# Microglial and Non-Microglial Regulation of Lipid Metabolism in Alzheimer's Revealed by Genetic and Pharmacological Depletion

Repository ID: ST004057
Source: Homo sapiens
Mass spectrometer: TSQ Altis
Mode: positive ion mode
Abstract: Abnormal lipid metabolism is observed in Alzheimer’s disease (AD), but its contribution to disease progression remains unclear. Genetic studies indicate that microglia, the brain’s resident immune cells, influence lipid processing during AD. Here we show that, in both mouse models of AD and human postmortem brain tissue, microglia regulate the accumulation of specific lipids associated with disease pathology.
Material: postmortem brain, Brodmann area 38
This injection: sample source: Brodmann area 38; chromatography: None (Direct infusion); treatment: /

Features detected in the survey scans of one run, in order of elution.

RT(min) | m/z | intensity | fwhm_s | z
6.55 | 758.1 | 8.3e5 | 6 | -
6.55 | 778.7 | 7.3e5 | 14 | -
6.55 | 631.1 | 6.7e5 | 4 | -
6.55 | 718.8 | 6.5e5 | 6 | -
6.55 | 845.9 | 4.6e5 | 6 | -
6.55 | 997.0 | 4.4e5 | 5 | 1
6.55 | 841.9 | 4.1e5 | 10 | -
6.56 | 625.6 | 1.1e6 | 4 | -
6.56 | 641.9 | 4.9e5 | 10 | -
6.56 | 690.8 | 4.6e5 | 6 | -
6.57 | 657.1 | 8.7e5 | 6 | -
6.57 | 745.0 | 6.5e5 | 5 | -
6.57 | 899.2 | 4.4e5 | 16 | -
6.57 | 914.9 | 4.1e5 | 11 | -
6.59 | 644.9 | 8.5e5 | 18 | -
6.59 | 687.6 | 5.0e5 | 13 | -
6.59 | 717.9 | 4.8e5 | 25 | -
6.60 | 748.0 | 6.7e5 | 6 | -
6.60 | 618.9 | 6.1e5 | 6 | -
6.60 | 694.7 | 6.0e5 | 9 | -
6.60 | 748.9 | 6.0e5 | 8 | -
6.60 | 808.4 | 5.8e5 | 15 | -
6.60 | 823.9 | 5.2e5 | 5 | -
6.60 | 944.6 | 4.1e5 | 6 | -
6.60 | 955.6 | 4.0e5 | 26 | -
6.61 | 709.0 | 8.2e5 | 9 | -
6.61 | 605.0 | 6.5e5 | 6 | -
6.61 | 622.9 | 5.4e5 | 10 | -
6.61 | 721.1 | 4.8e5 | 22 | -
6.63 | 628.8 | 7.8e5 | 8 | -
6.63 | 698.0 | 4.6e5 | 16 | -
6.63 | 902.9 | 4.0e5 | 19 | -
6.64 | 752.7 | 1.2e6 | 15 | -
6.64 | 664.9 | 1.0e6 | 7 | -
6.64 | 689.0 | 7.1e5 | 9 | -
6.64 | 676.0 | 5.9e5 | 24 | -
6.64 | 846.8 | 4.9e5 | 18 | -
6.65 | 703.8 | 8.0e5 | 6 | -
6.65 | 719.3 | 7.6e5 | 12 | -
6.65 | 878.9 | 6.5e5 | 8 | -
